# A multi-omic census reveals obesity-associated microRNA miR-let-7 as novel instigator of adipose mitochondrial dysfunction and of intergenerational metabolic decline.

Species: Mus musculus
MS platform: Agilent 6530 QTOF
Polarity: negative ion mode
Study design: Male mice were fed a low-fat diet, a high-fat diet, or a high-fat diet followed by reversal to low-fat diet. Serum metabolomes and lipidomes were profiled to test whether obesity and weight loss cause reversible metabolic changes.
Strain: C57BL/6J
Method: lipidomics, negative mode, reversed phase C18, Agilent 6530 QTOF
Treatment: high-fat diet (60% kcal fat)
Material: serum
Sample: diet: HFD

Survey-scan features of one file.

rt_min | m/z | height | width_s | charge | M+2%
4.78 | 456.997 | 3.2e3 | 9 | - | -
4.78 | 160.064 | 2.8e3 | 9 | - | -
4.78 | 139.011 | 2.6e3 | 6 | - | -
4.78 | 128.037 | 2.4e3 | 6 | - | -
4.78 | 791.532 | 2.1e3 | 4 | 1 | -
4.78 | 130.947 | 1.8e3 | 9 | - | -
4.78 | 321.213 | 1.7e3 | 6 | - | -
4.78 | 169.018 | 1.7e3 | 6 | - | -
4.78 | 837.555 | 1.7e3 | 5 | - | -
4.78 | 280.107 | 1.6e3 | 11 | - | -
4.78 | 712.535 | 1.3e3 | 2 | 1 | -
4.78 | 157.084 | 1.2e3 | 7 | - | -
4.78 | 913.725 | 1.2e3 | 7 | - | -
4.78 | 875.572 | 1.2e3 | 4 | - | -
4.78 | 255.013 | 1.1e3 | 3 | - | -
4.79 | 224.035 | 3.3e3 | 5 | - | -
4.79 | 551.034 | 2.9e3 | 8 | - | -
4.79 | 359.190 | 2.9e3 | 7 | - | -
4.79 | 347.151 | 2.7e3 | 7 | - | -
4.79 | 135.032 | 2.7e3 | 9 | - | -
4.79 | 790.534 | 2.5e3 | 4 | - | -
4.79 | 297.151 | 2.3e3 | 8 | - | -
4.79 | 381.233 | 2.3e3 | 7 | 1 | -
4.79 | 382.139 | 2.1e3 | 6 | - | -
4.79 | 105.020 | 2.0e3 | 8 | - | -
4.79 | 435.181 | 1.9e3 | 4 | - | -
4.79 | 359.008 | 1.6e3 | 5 | - | -
4.79 | 361.133 | 1.6e3 | 8 | - | -
4.79 | 993.577 | 1.4e3 | 3 | - | -
4.79 | 137.036 | 1.4e3 | 5 | - | -
4.79 | 134.050 | 1.3e3 | 13 | - | -
4.79 | 403.008 | 1.3e3 | 5 | - | -
4.79 | 280.985 | 1.3e3 | 6 | - | -
4.79 | 200.058 | 1.3e3 | 6 | - | -
4.79 | 490.286 | 1.2e3 | 12 | - | -
4.79 | 529.461 | 1.2e3 | 10 | - | -
4.79 | 573.380 | 1.1e3 | 4 | - | -
4.79 | 500.386 | 1.1e3 | 5 | - | -
4.80 | 151.002 | 3.1e3 | 10 | - | -
4.80 | 503.374 | 3.1e3 | 7 | 1 | -
4.80 | 225.009 | 3.1e3 | 8 | - | -
4.80 | 856.555 | 2.9e3 | 3 | 1 | -
4.80 | 441.255 | 2.9e3 | 7 | 1 | -
4.80 | 365.036 | 2.9e3 | 5 | - | -
4.80 | 101.023 | 2.9e3 | 6 | - | -
4.80 | 627.019 | 2.8e3 | 8 | - | -
4.80 | 430.159 | 2.7e3 | 12 | - | -
4.80 | 483.143 | 2.6e3 | 7 | - | -
4.80 | 557.457 | 2.6e3 | 24 | - | -
4.80 | 292.204 | 2.5e3 | 8 | - | -
4.80 | 186.042 | 2.3e3 | 6 | - | -
4.80 | 176.059 | 2.3e3 | 7 | - | -
4.80 | 197.965 | 2.3e3 | 12 | - | -
4.80 | 339.203 | 2.2e3 | 5 | - | -
4.80 | 447.037 | 2.2e3 | 6 | - | -
4.80 | 365.267 | 2.1e3 | 8 | - | -
4.80 | 242.069 | 1.9e3 | 6 | - | -
4.80 | 363.326 | 1.8e3 | 8 | - | -
4.80 | 621.002 | 1.8e3 | 9 | - | -
4.80 | 101.936 | 1.7e3 | 10 | - | -
4.80 | 431.174 | 1.7e3 | 6 | - | -
4.80 | 363.146 | 1.7e3 | 5 | - | -
4.80 | 198.078 | 1.7e3 | 4 | - | -
4.80 | 869.593 | 1.6e3 | 6 | 1 | -
4.80 | 789.599 | 1.6e3 | 4 | - | -
4.80 | 417.039 | 1.6e3 | 7 | - | -
4.80 | 292.030 | 1.6e3 | 4 | - | -
4.80 | 104.037 | 1.5e3 | 5 | - | -
4.80 | 449.006 | 1.5e3 | 8 | - | -
4.80 | 493.372 | 1.5e3 | 8 | - | -
4.80 | 393.174 | 1.5e3 | 5 | - | -
4.80 | 747.565 | 1.4e3 | 5 | - | -
4.80 | 464.140 | 1.4e3 | 6 | - | -
4.80 | 455.015 | 1.4e3 | 7 | - | -
4.80 | 869.716 | 1.3e3 | 3 | - | -
4.80 | 481.175 | 1.3e3 | 6 | - | -
4.80 | 296.100 | 1.3e3 | 7 | - | -
4.80 | 740.534 | 1.2e3 | 6 | 1 | -
4.80 | 281.099 | 1.2e3 | 6 | - | -
4.80 | 749.531 | 1.2e3 | 4 | - | -
4.80 | 100.043 | 1.2e3 | 7 | - | -
4.80 | 349.240 | 1.2e3 | 4 | - | -
4.80 | 349.133 | 1.2e3 | 7 | - | -
4.80 | 172.033 | 3.3e3 | 5 | - | -
4.80 | 297.087 | 3.2e3 | 7 | - | -
4.80 | 387.221 | 3.2e3 | 7 | - | -
4.80 | 539.000 | 3.1e3 | 7 | - | -
4.80 | 445.364 | 3.1e3 | 10 | - | -
4.80 | 209.007 | 3.1e3 | 5 | - | -
4.80 | 373.206 | 3.0e3 | 5 | 1 | -
4.80 | 363.253 | 2.8e3 | 10 | - | -
4.80 | 210.042 | 2.7e3 | 5 | - | -
4.80 | 118.973 | 2.4e3 | 7 | - | -
4.80 | 378.102 | 2.3e3 | 7 | - | -
4.80 | 335.223 | 2.2e3 | 8 | - | -
4.80 | 529.296 | 2.0e3 | 7 | - | -
4.80 | 156.031 | 1.7e3 | 5 | - | -
4.80 | 329.020 | 1.7e3 | 6 | - | -
4.80 | 1440.854 | 1.7e3 | 5 | 1 | -
4.80 | 425.260 | 1.6e3 | 8 | - | -
4.80 | 403.126 | 1.6e3 | 11 | - | -
4.80 | 173.045 | 1.6e3 | 7 | - | -
4.80 | 533.381 | 1.5e3 | 5 | - | -
4.80 | 115.028 | 1.4e3 | 7 | - | -
4.80 | 186.114 | 1.4e3 | 10 | - | -
4.80 | 160.978 | 1.4e3 | 8 | - | -
4.80 | 407.315 | 1.4e3 | 8 | - | -
4.80 | 633.036 | 1.4e3 | 6 | - | -
4.80 | 321.007 | 1.3e3 | 11 | - | -
4.80 | 146.982 | 1.3e3 | 8 | - | -
4.80 | 98.943 | 1.1e3 | 7 | - | -
4.80 | 703.004 | 1.1e3 | 10 | - | -
4.80 | 303.001 | 1.1e3 | 4 | - | -
4.81 | 161.049 | 2.2e3 | 8 | - | -
4.81 | 377.102 | 2.1e3 | 7 | - | -
4.81 | 502.379 | 1.8e3 | 6 | - | -
4.81 | 212.100 | 1.7e3 | 11 | - | -
4.81 | 283.112 | 1.6e3 | 8 | - | -
4.81 | 285.008 | 1.5e3 | 4 | - | -
4.81 | 417.328 | 1.4e3 | 19 | - | -
4.81 | 253.145 | 1.3e3 | 19 | - | -
4.81 | 180.976 | 1.2e3 | 10 | - | -
4.81 | 709.021 | 1.1e3 | 8 | 2 | -
4.82 | 294.183 | 3.2e3 | 10 | - | -
4.82 | 376.180 | 1.9e3 | 7 | - | -
4.82 | 884.566 | 1.9e3 | 5 | - | -
4.82 | 485.281 | 1.8e3 | 6 | - | -
4.82 | 583.383 | 1.4e3 | 5 | - | -
4.82 | 354.205 | 1.3e3 | 6 | - | -
4.82 | 173.084 | 1.2e3 | 7 | - | -
4.82 | 1133.572 | 1.2e3 | 5 | - | -
4.82 | 110.980 | 1.1e3 | 6 | - | -
4.82 | 581.438 | 1.1e3 | 7 | - | -
4.83 | 466.312 | 1.7e3 | 25 | - | -
4.83 | 1051.572 | 1.6e3 | 6 | - | -
4.83 | 712.506 | 1.4e3 | 3 | - | -
4.83 | 851.564 | 1.3e3 | 12 | - | -
4.83 | 545.418 | 1.2e3 | 10 | - | -
4.84 | 797.537 | 3.0e3 | 4 | 1 | -
4.84 | 325.313 | 2.4e3 | 14 | - | -
4.84 | 795.538 | 2.1e3 | 4 | - | -
4.84 | 220.085 | 1.5e3 | 13 | - | -
4.84 | 284.270 | 1.5e3 | 37 | - | -
4.84 | 391.181 | 1.4e3 | 6 | - | -
4.85 | 225.006 | 2.7e3 | 9 | - | -
4.85 | 221.007 | 1.5e3 | 14 | - | -
4.85 | 589.374 | 1.4e3 | 7 | - | -
4.85 | 845.588 | 1.3e3 | 9 | - | -
4.85 | 821.543 | 1.3e3 | 5 | 1 | -
4.85 | 794.545 | 1.3e3 | 7 | - | -
4.85 | 770.549 | 1.2e3 | 9 | 1 | -
4.85 | 579.413 | 1.2e3 | 21 | - | -
4.85 | 776.568 | 1.1e3 | 2 | - | -
4.85 | 403.194 | 1.1e3 | 6 | - | -
4.85 | 672.525 | 2.5e3 | 5 | 1 | -
4.85 | 558.458 | 1.6e3 | 14 | - | -
4.85 | 219.009 | 1.2e3 | 13 | - | -
4.86 | 1002.569 | 1.4e3 | 5 | 1 | -
4.86 | 202.036 | 1.4e3 | 8 | - | -
4.86 | 740.551 | 1.3e3 | 4 | 1 | -
4.88 | 850.561 | 2.0e3 | 11 | - | -
4.88 | 475.214 | 2.0e3 | 23 | - | -
4.88 | 197.054 | 1.5e3 | 4 | - | -
4.88 | 267.234 | 1.1e3 | 23 | - | -
4.89 | 352.216 | 2.2e3 | 27 | - | -
4.89 | 269.092 | 2.1e3 | 17 | - | -
4.89 | 297.246 | 1.2e3 | 13 | - | -
4.90 | 241.219 | 2.0e3 | 27 | - | -
4.90 | 873.569 | 1.4e3 | 11 | - | -
4.90 | 415.307 | 1.9e3 | 17 | - | -
4.90 | 575.432 | 1.8e3 | 10 | - | -
4.90 | 1086.582 | 1.7e3 | 9 | 1 | -
4.90 | 737.523 | 1.7e3 | 9 | - | -
4.90 | 1162.569 | 1.3e3 | 7 | 1 | -
4.91 | 998.564 | 1.7e3 | 5 | 1 | -
4.92 | 744.559 | 2.8e3 | 19 | - | -
4.92 | 775.580 | 1.7e3 | 5 | - | -
4.92 | 894.554 | 1.3e3 | 5 | - | -
4.92 | 138.023 | 1.2e3 | 23 | - | -
4.92 | 1080.565 | 1.2e3 | 8 | - | -
4.93 | 736.521 | 2.8e3 | 9 | - | -
4.94 | 780.561 | 2.5e3 | 6 | 1 | -
4.94 | 285.184 | 1.9e3 | 14 | - | -
4.94 | 945.566 | 1.8e3 | 17 | - | -
4.94 | 202.040 | 1.1e3 | 9 | - | -
4.95 | 1022.567 | 1.7e3 | 8 | - | -
4.95 | 288.013 | 1.4e3 | 6 | - | -
4.95 | 745.566 | 1.3e3 | 7 | - | -
4.95 | 411.374 | 1.1e3 | 13 | - | -
4.95 | 762.578 | 1.1e3 | 6 | - | -
4.95 | 872.568 | 2.7e3 | 12 | - | -
4.95 | 895.575 | 1.5e3 | 5 | - | -
4.96 | 269.249 | 1.9e3 | 18 | - | -
4.97 | 971.582 | 2.3e3 | 8 | 1 | -
4.97 | 155.007 | 1.9e3 | 6 | - | -
4.97 | 1023.575 | 1.1e3 | 7 | - | -
4.97 | 749.530 | 1.1e3 | 7 | - | -
4.97 | 894.569 | 1.1e3 | 7 | - | -
4.98 | 1110.585 | 1.9e3 | 8 | 1 | 37
4.98 | 1104.566 | 1.2e3 | 6 | 1 | -
4.99 | 994.579 | 1.5e3 | 8 | - | -
4.99 | 197.052 | 2.0e3 | 18 | - | -
4.99 | 288.010 | 1.7e3 | 3 | - | -
4.99 | 300.013 | 1.6e3 | 16 | - | -
4.99 | 1052.583 | 1.4e3 | 8 | 1 | -
4.99 | 1186.570 | 1.1e3 | 5 | 1 | -
5.00 | 702.547 | 2.0e3 | 5 | 1 | -
5.01 | 224.029 | 3.3e3 | 12 | - | -
5.01 | 439.380 | 1.8e3 | 18 | - | -
5.01 | 195.085 | 1.5e3 | 6 | - | -
5.02 | 223.143 | 1.6e3 | 4 | - | -
5.02 | 321.003 | 1.2e3 | 10 | - | -
5.03 | 829.579 | 2.5e3 | 7 | - | -
5.03 | 538.484 | 1.5e3 | 8 | - | -
5.04 | 852.575 | 2.7e3 | 6 | 1 | -
5.04 | 225.007 | 2.5e3 | 5 | - | -
5.04 | 577.448 | 2.1e3 | 7 | 1 | -
5.04 | 401.138 | 1.8e3 | 4 | - | -
5.04 | 579.405 | 1.3e3 | 4 | - | -
5.04 | 174.004 | 1.1e3 | 7 | - | -
5.04 | 101.003 | 2.0e3 | 10 | - | -
5.04 | 430.158 | 1.2e3 | 7 | - | -
5.04 | 311.173 | 1.2e3 | 20 | - | -
5.04 | 397.230 | 1.1e3 | 6 | - | -
5.05 | 341.116 | 3.4e3 | 10 | - | -
5.05 | 1062.584 | 2.3e3 | 3 | 1 | -
5.06 | 761.594 | 3.3e3 | 7 | - | -
5.06 | 1056.568 | 1.9e3 | 4 | 1 | -
5.06 | 1138.571 | 1.2e3 | 3 | 1 | -
5.06 | 463.330 | 1.1e3 | 3 | - | -
5.07 | 353.211 | 1.5e3 | 12 | - | -
5.07 | 726.936 | 1.4e3 | 5 | 2 | -
5.07 | 203.030 | 1.3e3 | 8 | - | -
5.08 | 309.178 | 2.0e3 | 10 | - | -
5.08 | 297.088 | 1.7e3 | 11 | - | -
5.08 | 718.486 | 1.2e3 | 6 | 1 | -
5.08 | 221.007 | 1.1e3 | 4 | - | -
5.09 | 155.004 | 3.3e3 | 9 | - | -
5.09 | 309.180 | 2.1e3 | 11 | - | -
5.09 | 1656.135 | 2.0e3 | 5 | 1 | 63
5.09 | 335.222 | 1.5e3 | 15 | - | -
5.09 | 232.980 | 1.1e3 | 3 | - | -
5.10 | 975.569 | 2.1e3 | 7 | - | -
5.10 | 365.268 | 2.0e3 | 33 | - | -
5.10 | 832.572 | 1.5e3 | 8 | 1 | -
5.10 | 156.031 | 1.3e3 | 26 | - | -
5.11 | 830.570 | 1.2e3 | 3 | - | -
5.11 | 862.578 | 1.1e3 | 10 | - | -
5.13 | 810.512 | 2.8e3 | 5 | 1 | -
5.13 | 135.032 | 2.0e3 | 12 | - | -
5.13 | 830.580 | 1.6e3 | 8 | 1 | -
5.13 | 671.470 | 1.3e3 | 6 | - | -
5.14 | 236.973 | 1.8e3 | 14 | - | -
5.14 | 197.051 | 1.1e3 | 2 | - | -
5.14 | 878.599 | 1.4e3 | 6 | 1 | -
5.14 | 104.037 | 1.2e3 | 11 | - | -
5.17 | 728.559 | 1.3e3 | 9 | 1 | -
5.18 | 872.594 | 2.1e3 | 17 | - | -
5.18 | 778.542 | 1.9e3 | 9 | 1 | -
5.18 | 854.579 | 1.1e3 | 10 | - | -
5.19 | 1670.132 | 2.0e3 | 5 | 1 | 73
5.19 | 700.572 | 2.0e3 | 6 | 1 | -
5.19 | 804.572 | 3.1e3 | 11 | 1 | -
5.19 | 901.592 | 2.9e3 | 13 | - | -
5.19 | 292.057 | 1.3e3 | 9 | - | -
5.21 | 195.086 | 1.1e3 | 6 | - | -
5.22 | 998.565 | 2.3e3 | 8 | - | -
5.22 | 421.331 | 2.3e3 | 8 | 1 | -
5.22 | 309.182 | 1.7e3 | 22 | - | -
5.23 | 292.026 | 1.9e3 | 16 | - | -
5.23 | 212.101 | 1.6e3 | 14 | - | -
5.23 | 288.012 | 1.4e3 | 4 | - | -
5.24 | 294.182 | 1.7e3 | 29 | - | -
5.24 | 511.349 | 1.4e3 | 4 | - | -
5.25 | 1004.581 | 2.9e3 | 6 | 1 | -
5.25 | 1028.581 | 1.1e3 | 12 | 1 | -
5.26 | 999.567 | 1.4e3 | 9 | - | -
5.26 | 340.332 | 1.4e3 | 9 | - | -
5.26 | 221.009 | 1.2e3 | 6 | - | -
5.26 | 101.004 | 1.2e3 | 7 | - | -
5.26 | 772.592 | 1.1e3 | 6 | 1 | -
5.28 | 594.511 | 3.2e3 | 6 | 1 | 19
5.28 | 172.034 | 2.0e3 | 52 | - | -
5.28 | 725.558 | 1.3e3 | 5 | 1 | -
5.28 | 353.212 | 1.3e3 | 14 | - | -
5.28 | 1626.158 | 1.9e3 | 12 | - | -
5.28 | 143.993 | 1.6e3 | 5 | - | -
5.28 | 804.593 | 1.2e3 | 2 | - | -
5.28 | 212.098 | 1.2e3 | 6 | - | -
5.28 | 202.033 | 1.2e3 | 11 | - | -
5.28 | 225.016 | 1.1e3 | 4 | - | -
5.29 | 744.596 | 3.0e3 | 7 | 1 | 41
5.29 | 655.530 | 2.3e3 | 7 | 1 | -
5.29 | 447.346 | 2.2e3 | 5 | - | -
5.29 | 292.034 | 1.5e3 | 3 | - | -
5.29 | 902.610 | 1.4e3 | 7 | - | -
5.29 | 746.573 | 1.2e3 | 9 | - | -
5.29 | 873.607 | 1.1e3 | 6 | - | -
5.29 | 221.012 | 1.1e3 | 6 | - | -
5.30 | 897.576 | 1.5e3 | 7 | - | -
5.31 | 873.597 | 1.2e3 | 17 | - | -
5.32 | 926.599 | 3.0e3 | 5 | - | -
5.33 | 239.098 | 2.8e3 | 9 | - | -
5.33 | 269.246 | 1.5e3 | 11 | - | -
5.33 | 972.595 | 3.3e3 | 9 | 1 | 36
5.33 | 577.448 | 1.9e3 | 9 | 1 | -
5.33 | 1674.163 | 1.2e3 | 8 | 1 | 59
5.33 | 717.521 | 1.1e3 | 6 | - | -
5.34 | 292.027 | 1.9e3 | 6 | - | -
5.34 | 563.433 | 1.5e3 | 5 | - | -
5.35 | 285.189 | 1.3e3 | 3 | - | -
5.36 | 1030.596 | 2.3e3 | 10 | - | -
5.36 | 644.547 | 2.1e3 | 6 | 1 | -
5.36 | 1650.160 | 1.7e3 | 10 | 1 | 55
5.36 | 743.583 | 1.6e3 | 5 | - | -
5.36 | 927.590 | 1.4e3 | 10 | 1 | -
5.36 | 292.059 | 1.2e3 | 4 | - | -
5.37 | 668.510 | 2.3e3 | 6 | - | -
5.37 | 732.498 | 1.9e3 | 8 | 1 | -
5.37 | 920.569 | 1.6e3 | 9 | 1 | -
5.37 | 1024.581 | 1.4e3 | 7 | - | -
5.38 | 720.499 | 1.8e3 | 6 | 1 | -
5.38 | 902.583 | 1.4e3 | 3 | - | -
5.38 | 657.544 | 1.2e3 | 6 | 1 | -
5.38 | 319.229 | 1.2e3 | 3 | - | -
5.38 | 742.580 | 2.4e3 | 3 | - | -
5.38 | 1000.580 | 2.3e3 | 13 | - | -
5.38 | 1031.601 | 1.3e3 | 10 | - | -
5.39 | 896.575 | 2.5e3 | 20 | - | -
5.39 | 769.558 | 1.8e3 | 12 | - | -
5.40 | 1627.166 | 1.6e3 | 11 | 1 | -
5.40 | 309.178 | 1.4e3 | 3 | - | -
5.41 | 195.085 | 1.5e3 | 14 | - | -
5.41 | 522.490 | 1.4e3 | 6 | - | -
5.42 | 283.034 | 2.4e3 | 28 | - | -
5.42 | 1082.583 | 1.2e3 | 12 | 1 | -
5.43 | 1088.599 | 1.8e3 | 5 | 1 | -
5.43 | 579.396 | 1.3e3 | 18 | - | -
5.43 | 365.342 | 1.3e3 | 5 | - | -
5.43 | 584.519 | 1.1e3 | 8 | - | -
5.43 | 545.014 | 1.4e3 | 5 | - | -
5.43 | 1001.584 | 1.4e3 | 12 | - | -
5.43 | 722.512 | 1.3e3 | 8 | 1 | -
5.44 | 912.596 | 2.6e3 | 6 | 1 | -
5.44 | 374.995 | 2.0e3 | 33 | - | -
5.44 | 219.006 | 1.3e3 | 17 | - | -
5.44 | 927.602 | 1.1e3 | 2 | - | -
5.45 | 770.518 | 3.2e3 | 6 | 1 | 25
5.45 | 489.281 | 1.9e3 | 15 | 1 | -
5.45 | 253.035 | 1.2e3 | 18 | - | -
5.45 | 212.100 | 1.1e3 | 4 | - | -
5.46 | 288.014 | 1.4e3 | 5 | - | -
5.46 | 219.010 | 1.2e3 | 16 | - | -
5.47 | 171.136 | 1.8e3 | 49 | - | -
5.47 | 202.036 | 1.2e3 | 14 | - | -
5.48 | 297.088 | 1.1e3 | 24 | - | -
5.48 | 800.582 | 1.8e3 | 7 | 1 | -
5.48 | 1602.160 | 1.1e3 | 9 | 1 | 70
5.49 | 747.521 | 1.7e3 | 4 | 1 | -
5.49 | 791.539 | 1.3e3 | 10 | - | -
5.49 | 466.312 | 1.3e3 | 42 | - | -
5.50 | 743.534 | 1.5e3 | 3 | - | -
5.51 | 804.580 | 2.8e3 | 6 | 1 | 32
5.52 | 916.598 | 1.6e3 | 14 | - | -
5.52 | 101.023 | 1.1e3 | 3 | - | -
5.53 | 802.595 | 3.1e3 | 9 | 1 | -
5.53 | 335.222 | 1.6e3 | 31 | - | -
5.53 | 203.033 | 1.4e3 | 12 | - | -
5.53 | 1660.166 | 1.2e3 | 7 | 1 | 65
5.54 | 794.555 | 3.0e3 | 12 | 1 | 51
5.54 | 803.613 | 2.1e3 | 9 | - | -
5.54 | 936.596 | 1.7e3 | 10 | - | -
5.55 | 300.012 | 1.7e3 | 29 | - | -
5.56 | 983.601 | 3.2e3 | 12 | - | -
5.56 | 1058.584 | 1.6e3 | 13 | - | -
5.57 | 928.534 | 1.3e3 | 7 | 1 | -
5.57 | 886.586 | 1.1e3 | 6 | - | -
5.57 | 876.559 | 1.3e3 | 9 | - | -
5.58 | 241.219 | 1.9e3 | 16 | - | -
5.58 | 1140.584 | 1.4e3 | 13 | 1 | -
5.58 | 456.996 | 1.1e3 | 8 | - | -
5.59 | 856.602 | 3.4e3 | 19 | - | -
5.59 | 1064.598 | 2.1e3 | 13 | 1 | -
5.59 | 453.395 | 1.9e3 | 21 | - | -
5.59 | 212.101 | 1.5e3 | 11 | - | -
5.59 | 1059.588 | 1.1e3 | 12 | - | -
5.60 | 217.126 | 1.9e3 | 19 | - | -
5.61 | 984.602 | 1.5e3 | 13 | - | -
5.61 | 288.017 | 1.5e3 | 5 | - | -
5.61 | 422.133 | 1.2e3 | 7 | - | -
5.62 | 143.994 | 3.2e3 | 24 | - | -
5.62 | 209.007 | 2.0e3 | 11 | - | -
5.62 | 575.431 | 1.2e3 | 4 | - | -
5.62 | 373.014 | 1.8e3 | 7 | - | -
5.62 | 456.998 | 1.1e3 | 9 | - | -
5.62 | 365.033 | 1.1e3 | 11 | - | -
5.62 | 447.037 | 1.1e3 | 8 | - | -
5.63 | 908.597 | 2.1e3 | 7 | 1 | -
5.63 | 545.016 | 2.0e3 | 9 | - | -
5.63 | 644.531 | 1.9e3 | 6 | 1 | -
